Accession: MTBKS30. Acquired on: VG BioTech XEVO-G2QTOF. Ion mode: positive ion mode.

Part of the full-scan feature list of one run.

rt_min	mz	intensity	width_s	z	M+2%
2.14	152.074	1.5e2	3	-	-
2.14	209.553	1.3e2	2	-	-
2.15	127.070	4.1e2	4	-	-
2.15	313.092	3.9e2	4	-	-
2.15	374.113	1.6e2	3	-	-
2.15	390.134	1.2e2	5	-	-
2.15	603.223	1.2e2	4	-	-
2.15	460.211	1.2e2	8	-	-
2.16	371.103	4.1e2	5	-	-
2.16	413.193	2.7e2	4	-	-
2.16	111.043	2.5e2	4	-	-
2.16	137.021	1.9e2	4	-	-
2.16	387.093	1.6e2	3	-	-
2.16	135.046	1.4e2	3	-	-
2.17	139.039	4.6e2	7	-	-
2.17	798.129	3.8e2	4	1	-
2.17	371.095	3.8e2	8	-	-
2.17	179.032	2.6e2	7	-	-
2.17	153.053	2.4e2	2	-	-
2.18	197.042	2.2e2	6	-	-
2.18	658.160	2.1e2	8	-	-
2.18	390.142	1.9e2	7	-	-
2.18	660.165	1.6e2	6	-	-
2.18	150.073	1.4e2	7	-	-
2.19	182.987	3.2e2	4	-	-
2.19	129.054	2.5e2	8	-	-
2.19	309.099	1.5e2	9	-	-
2.19	621.230	1.3e2	6	-	-
2.19	199.106	1.2e2	5	-	-
2.22	125.064	4.9e2	4	-	-
2.22	178.052	2.8e2	4	-	-
2.23	123.043	4.7e2	4	-	-
2.23	232.095	4.4e2	6	-	-
2.23	147.062	2.9e2	7	-	-
2.23	235.111	1.7e2	5	-	-
2.24	157.049	3.4e2	8	-	-
2.24	327.107	2.5e2	7	-	-
2.24	186.953	2.4e2	6	-	-
2.24	113.960	2.1e2	9	-	-
2.24	186.957	2.0e2	5	-	-
2.24	171.997	1.9e2	2	-	-
2.24	149.023	1.9e2	6	-	-
2.24	341.085	1.8e2	4	-	-
2.24	427.202	1.5e2	4	-	-
2.24	151.037	1.3e2	6	-	-
2.25	167.067	2.2e2	8	-	-
2.25	135.041	2.1e2	6	-	-
2.26	279.093	2.6e2	5	-	-
2.26	171.028	1.2e2	5	-	-
2.26	111.019	1.2e2	7	-	-
2.27	131.047	4.7e2	3	-	-
2.27	149.026	2.6e2	4	-	-
2.28	542.216	3.1e2	4	-	-
2.28	169.978	2.0e2	16	-	-
2.29	415.101	4.3e2	4	-	-
2.29	137.059	3.1e2	4	-	-
2.29	165.056	3.0e2	6	-	-
2.29	245.096	3.0e2	4	-	-
2.29	149.060	2.7e2	3	-	-
2.29	128.947	2.3e2	10	-	-
2.29	290.087	2.2e2	4	-	-
2.29	362.135	2.2e2	3	-	-
2.30	308.092	2.4e2	8	-	-
2.30	135.569	2.2e2	4	-	-
2.30	186.949	1.9e2	4	-	-
2.30	412.048	1.7e2	4	-	-
2.30	195.121	1.7e2	4	-	-
2.30	395.132	1.6e2	4	-	-
2.31	181.082	2.5e2	6	-	-
2.31	190.144	2.3e2	5	-	-
2.31	181.068	2.1e2	4	-	-
2.31	148.060	1.8e2	7	-	-
2.31	660.168	1.6e2	5	-	-
2.31	271.074	1.3e2	6	-	-
2.32	128.951	3.0e2	14	-	-
2.32	261.077	2.0e2	6	-	-
2.32	412.163	1.7e2	6	-	-
2.32	151.075	1.6e2	10	-	-
2.32	154.993	1.3e2	15	-	-
2.32	290.081	1.3e2	6	-	-
2.33	210.112	3.8e2	3	-	-
2.33	339.150	2.8e2	5	-	-
2.33	305.075	2.6e2	4	-	-
2.33	245.090	2.3e2	4	-	-
2.33	214.088	1.8e2	6	-	-
2.33	175.086	1.4e2	4	-	-
2.36	186.953	3.1e2	9	-	-
2.36	556.207	3.0e2	4	-	-
2.36	130.050	2.4e2	5	-	-
2.36	164.069	2.0e2	4	-	-
2.36	342.214	1.5e2	3	-	-
2.36	167.074	1.2e2	4	-	-
2.37	359.092	4.2e2	4	-	-
2.37	227.103	3.7e2	4	-	-
2.37	382.190	2.7e2	5	-	-
2.37	321.145	2.2e2	3	-	-
2.37	158.079	2.0e2	5	-	-
2.37	484.195	1.9e2	4	-	-
2.37	113.961	1.4e2	4	-	-
2.37	156.965	1.1e2	27	-	-
2.37	227.107	3.6e2	4	-	-
2.37	171.992	2.5e2	7	-	-
2.37	335.110	1.8e2	4	-	-
2.38	158.117	4.9e2	2	-	-
2.38	320.168	3.9e2	2	-	-
2.38	385.114	3.0e2	4	-	-
2.38	427.162	1.9e2	5	-	-
2.38	113.059	1.8e2	8	-	-
2.38	278.099	1.2e2	4	-	-
2.39	171.066	4.2e2	3	-	-
2.39	169.049	4.0e2	3	-	-
2.39	331.083	2.9e2	4	-	-
2.39	181.046	1.5e2	7	-	-
2.39	199.987	1.3e2	7	-	-
2.39	371.082	1.3e2	3	-	-
2.40	240.157	2.7e2	3	-	-
2.40	139.038	2.1e2	8	-	-
2.40	158.004	1.3e2	4	-	-
2.41	155.034	3.4e2	4	-	-
2.41	184.096	2.5e2	3	-	-
2.41	202.949	1.7e2	5	-	-
2.42	126.072	2.9e2	6	-	-
2.42	115.083	1.7e2	3	-	-
2.42	138.055	1.7e2	5	-	-
2.43	265.122	4.4e2	4	-	-
2.43	337.136	3.0e2	3	-	-
2.43	267.131	2.9e2	4	-	-
2.43	308.199	1.8e2	4	-	-
2.44	356.149	2.7e2	5	-	-
2.44	660.171	2.5e2	8	-	-
2.44	266.130	2.3e2	4	-	-
2.45	164.071	2.9e2	5	-	-
2.45	193.070	2.7e2	8	-	-
2.45	143.071	1.5e2	7	-	-
2.45	111.045	1.2e2	6	-	-
2.46	203.139	2.8e2	2	-	-
2.46	278.609	2.7e2	6	-	-
2.46	361.692	2.7e2	6	-	-
2.46	181.052	2.6e2	5	-	-
2.46	158.082	2.4e2	4	-	-
2.46	184.984	1.7e2	8	-	-
2.46	129.053	1.6e2	7	-	-
2.47	327.110	3.7e2	4	1	-
2.47	371.097	3.5e2	4	-	-
2.47	658.166	2.6e2	3	-	-
2.47	449.041	2.0e2	4	-	-
2.47	167.070	1.9e2	5	-	-
2.47	692.165	1.5e2	4	-	-
2.50	128.950	3.6e2	6	-	-
2.50	211.097	2.1e2	4	-	-
2.50	113.059	2.0e2	6	-	-
2.50	179.031	1.8e2	3	-	-
2.50	151.037	1.7e2	7	-	-
2.50	137.061	1.5e2	7	-	-
2.50	185.046	1.5e2	3	-	-
2.50	181.086	1.4e2	6	-	-
2.50	135.044	1.4e2	7	-	-
2.50	199.984	1.2e2	8	-	-
2.50	111.020	2.5e2	9	-	-
2.50	659.153	1.8e2	4	-	-
2.50	89.506	1.4e2	7	-	-
2.50	145.046	1.4e2	8	-	-
2.51	115.078	1.4e2	6	-	-
2.52	182.984	3.5e2	17	-	-
2.52	202.952	2.9e2	3	-	-
2.52	220.124	1.7e2	2	-	-
2.52	515.127	1.4e2	1	-	-
2.52	235.063	1.3e2	5	-	-
2.52	709.195	4.2e2	1	-	-
2.52	182.987	2.6e2	6	-	-
2.52	240.162	1.9e2	3	-	-
2.52	320.170	1.6e2	2	-	-
2.53	169.979	2.8e2	6	-	-
2.53	178.050	2.1e2	5	-	-
2.53	421.166	1.7e2	5	-	-
2.53	147.044	1.6e2	10	-	-
2.53	708.173	1.4e2	3	-	-
2.53	224.090	1.1e2	3	-	-
2.54	212.063	2.1e2	3	-	-
2.54	113.962	2.0e2	10	-	-
2.54	337.097	1.2e2	4	-	-
2.54	297.077	1.2e2	4	-	-
2.54	209.149	2.5e2	2	-	-
2.54	456.718	1.5e2	4	-	-
2.54	169.121	1.5e2	4	-	-
2.54	240.158	1.4e2	2	-	-
2.56	822.305	1.6e2	4	-	-
2.57	213.076	4.3e2	3	-	-
2.57	199.060	1.9e2	5	-	-
2.57	337.107	1.8e2	2	-	-
2.57	137.062	1.7e2	4	-	-
2.57	130.049	1.5e2	3	-	-
2.57	658.169	1.5e2	4	-	-
2.57	154.085	1.2e2	9	-	-
2.57	336.114	1.6e2	4	-	-
2.57	350.062	1.6e2	2	-	-
2.57	444.176	1.4e2	4	-	-
2.57	155.071	1.4e2	2	-	-
2.57	319.132	1.3e2	4	-	-
2.57	127.041	1.2e2	3	-	-
2.58	137.058	3.0e2	12	-	-
2.58	474.108	2.3e2	2	-	-
2.58	660.160	1.8e2	7	-	-
2.58	125.058	1.7e2	10	-	-
2.59	146.118	2.8e2	5	-	-
2.59	171.996	2.5e2	6	-	-
2.60	186.955	4.9e2	5	-	-
2.60	177.051	3.3e2	2	-	-
2.60	189.090	2.1e2	3	-	-
2.60	154.988	2.0e2	17	-	-
2.60	147.081	1.9e2	3	-	-
2.60	539.196	1.6e2	3	-	-
2.60	127.075	1.3e2	3	-	-
2.61	207.101	4.8e2	2	-	-
2.61	692.181	4.2e2	6	-	-
2.61	324.199	1.3e2	5	-	-
2.61	199.989	1.2e2	6	-	-
2.61	115.073	2.4e2	3	-	-
2.61	693.196	1.4e2	6	-	-
2.62	474.113	3.1e2	5	-	-
2.62	171.991	2.5e2	14	-	-
2.62	168.064	1.6e2	6	-	-
2.62	202.948	1.6e2	5	-	-
2.62	151.076	1.4e2	10	-	-
2.65	519.148	3.6e2	7	-	-
2.65	157.051	2.0e2	6	-	-
2.65	167.070	1.3e2	9	-	-
2.66	1418.403	4.6e2	3	-	-
2.66	763.121	3.6e2	12	-	-
2.66	111.019	1.5e2	21	-	-
2.68	181.049	4.7e2	8	-	-
2.68	684.241	3.8e2	9	-	-
2.68	154.992	1.5e2	10	-	-
2.68	345.643	1.3e2	6	-	-
2.68	1061.266	1.3e2	4	-	-
2.70	803.164	3.1e2	10	-	-
2.70	320.174	3.1e2	9	-	-
2.70	531.124	2.8e2	12	-	-
2.70	393.059	2.3e2	9	-	-
2.70	749.175	1.4e2	6	-	-
2.70	288.116	1.2e2	6	-	-
2.71	747.172	4.7e2	15	-	-
2.71	727.218	2.4e2	12	-	-
2.73	289.113	3.5e2	8	-	-
2.73	132.045	3.0e2	4	-	-
2.73	158.116	2.8e2	9	-	-
2.73	723.168	1.8e2	8	-	-
2.73	537.171	1.8e2	8	-	-
2.73	346.137	1.8e2	9	-	-
2.73	734.657	1.5e2	8	-	-
2.73	533.131	1.4e2	9	-	-
2.73	1089.775	1.2e2	9	-	-
2.75	804.129	3.8e2	6	-	-
2.75	735.639	3.5e2	14	-	-
2.75	1117.199	3.2e2	9	-	-
2.75	205.124	3.1e2	9	-	-
2.75	403.577	3.1e2	10	-	-
2.75	403.072	2.8e2	8	-	-
2.75	718.122	2.7e2	6	-	-
2.75	1470.273	2.7e2	8	-	-
2.75	659.164	2.6e2	19	-	-
2.75	1089.237	2.5e2	14	2	-
2.75	728.213	2.4e2	4	-	-
2.75	716.106	2.3e2	8	-	-
2.75	749.148	1.8e2	8	-	-
2.75	724.204	1.7e2	5	-	-
2.75	728.175	1.6e2	11	-	-
2.79	735.659	4.7e2	12	-	-
2.79	658.147	2.9e2	9	-	-
2.79	175.059	2.3e2	12	-	-
2.79	537.163	1.5e2	12	-	-
2.79	483.195	1.2e2	11	-	-
2.79	720.190	1.2e2	11	-	-
2.80	213.081	4.2e2	8	-	-
2.80	658.155	2.7e2	11	-	-
2.80	745.139	2.1e2	12	-	-
2.80	734.638	1.6e2	7	-	-
2.80	155.070	1.3e2	17	-	-
2.82	318.153	4.4e2	8	-	-
2.82	251.146	3.0e2	8	-	-
2.82	658.167	2.5e2	6	-	-
2.82	443.225	2.3e2	12	-	-
2.82	804.141	2.0e2	9	-	-
2.82	195.066	1.5e2	5	-	-
2.82	465.128	1.4e2	7	-	-
2.83	518.130	4.6e2	9	-	-
2.83	157.049	3.7e2	13	-	-
2.83	693.215	3.5e2	10	-	-
2.83	137.060	2.6e2	6	-	-
2.83	129.054	2.3e2	10	-	-
2.83	296.068	2.3e2	7	-	-
2.83	394.587	1.8e2	4	-	-
2.83	513.109	1.8e2	15	-	-
2.83	374.081	1.7e2	7	-	-
2.83	1415.343	1.6e2	9	-	-
2.83	889.246	1.3e2	10	-	-
2.83	151.035	1.1e2	11	-	-
2.85	736.668	3.6e2	9	-	-
2.85	327.109	3.4e2	6	-	-
2.85	706.182	2.8e2	10	-	-
2.85	736.641	2.7e2	4	-	-
2.85	167.070	2.1e2	5	-	-
2.85	207.139	1.4e2	11	-	-
2.85	500.123	1.4e2	9	-	-
2.87	402.568	3.5e2	5	-	-
2.87	535.151	3.2e2	9	-	-
2.87	250.143	2.0e2	7	-	-
2.91	723.179	1.8e2	10	-	-
2.91	339.052	1.7e2	9	-	-
2.91	139.043	1.6e2	8	-	-
2.93	774.213	3.9e2	4	-	-
2.93	193.073	3.0e2	7	-	-
2.93	225.147	2.1e2	8	-	-
2.93	169.087	2.1e2	8	-	-
2.93	143.085	1.6e2	7	-	-
2.93	549.158	1.1e2	10	-	-
2.94	666.234	3.5e2	5	-	-
2.94	147.081	3.5e2	6	-	-
2.96	666.218	4.4e2	7	-	-
2.96	209.116	1.7e2	12	-	-
2.96	295.105	1.4e2	3	-	-
2.96	141.089	1.2e2	8	-	-
2.97	345.102	1.4e2	4	-	-
2.97	349.128	1.2e2	6	-	-
2.98	127.075	2.1e2	15	-	-
2.98	213.117	1.3e2	15	-	-
2.98	721.182	1.3e2	23	-	-
2.99	388.152	2.8e2	6	-	-
2.99	186.954	1.3e2	13	-	-
3.00	225.151	3.3e2	3	-	-
3.00	182.986	3.0e2	14	-	-
3.00	499.143	2.7e2	4	-	-
3.00	111.022	2.0e2	6	-	-
3.00	209.152	1.9e2	9	-	-
3.03	318.153	4.0e2	4	-	-
3.03	197.078	3.3e2	6	-	-
3.05	1063.296	3.2e2	3	-	-
3.05	747.159	2.6e2	10	-	-
3.05	449.037	2.2e2	12	-	-
3.05	693.186	1.6e2	9	-	-
3.05	111.017	1.3e2	10	-	-
3.06	762.119	3.4e2	11	-	-
3.06	735.655	3.2e2	5	-	-
3.06	270.006	3.0e2	8	-	-
3.06	729.180	2.1e2	3	-	-
3.08	708.185	3.9e2	7	-	-
3.08	601.103	2.1e2	9	-	-
3.10	731.180	2.5e2	6	-	-
3.10	377.089	2.5e2	7	-	-
3.10	135.046	2.4e2	11	-	-
3.10	374.071	1.3e2	7	-	-
3.10	761.125	1.3e2	8	-	-
3.12	251.139	3.0e2	9	-	-
3.12	449.044	2.6e2	6	-	-
3.12	111.043	1.4e2	12	-	-
3.16	402.187	4.8e2	6	-	-
3.16	710.205	4.8e2	7	-	-
3.16	179.031	3.7e2	11	-	-
3.16	762.103	3.3e2	10	-	-
3.16	517.126	3.3e2	8	-	-
3.16	147.045	3.1e2	12	-	-
3.16	454.019	2.9e2	9	-	-
3.16	419.130	1.7e2	4	-	-
3.16	675.185	1.6e2	12	-	-
3.16	153.127	1.5e2	15	-	-
3.16	301.042	1.5e2	6	-	-
3.17	693.211	2.5e2	11	-	-
3.17	871.235	2.1e2	10	-	-
3.17	341.065	1.6e2	4	-	-
3.17	153.092	1.4e2	20	-	-
3.17	129.053	1.3e2	9	-	-
3.18	227.163	3.1e2	5	-	-
3.18	175.058	1.7e2	7	-	-
3.19	238.055	1.3e2	8	-	-
3.20	323.123	2.6e2	4	-	-
3.20	675.204	2.0e2	4	-	-
3.20	186.959	1.9e2	3	-	-
3.20	171.992	1.9e2	5	-	-
3.20	113.096	1.4e2	14	-	-
3.20	533.135	1.4e2	11	-	-
3.21	127.076	2.3e2	11	-	-
3.21	447.115	2.3e2	9	-	-
3.21	622.265	2.2e2	10	1	-
3.21	330.482	1.5e2	4	-	-
3.21	444.228	1.4e2	4	-	-
3.21	339.100	2.6e2	4	-	-
3.21	110.017	2.2e2	8	-	-
3.21	1038.344	2.0e2	2	-	-
3.21	380.234	1.2e2	7	-	-
3.21	528.205	1.2e2	6	-	-
3.22	422.138	3.4e2	4	-	-
3.22	277.117	1.6e2	2	-	-
3.22	174.185	1.2e2	3	-	-
3.22	872.233	1.2e2	15	-	-
3.23	314.137	2.7e2	3	-	-
3.23	622.280	2.5e2	7	-	-
3.23	470.237	2.0e2	4	-	-
3.23	414.162	1.4e2	6	-	-
3.24	691.194	2.7e2	6	-	-
3.24	137.095	2.0e2	11	-	-
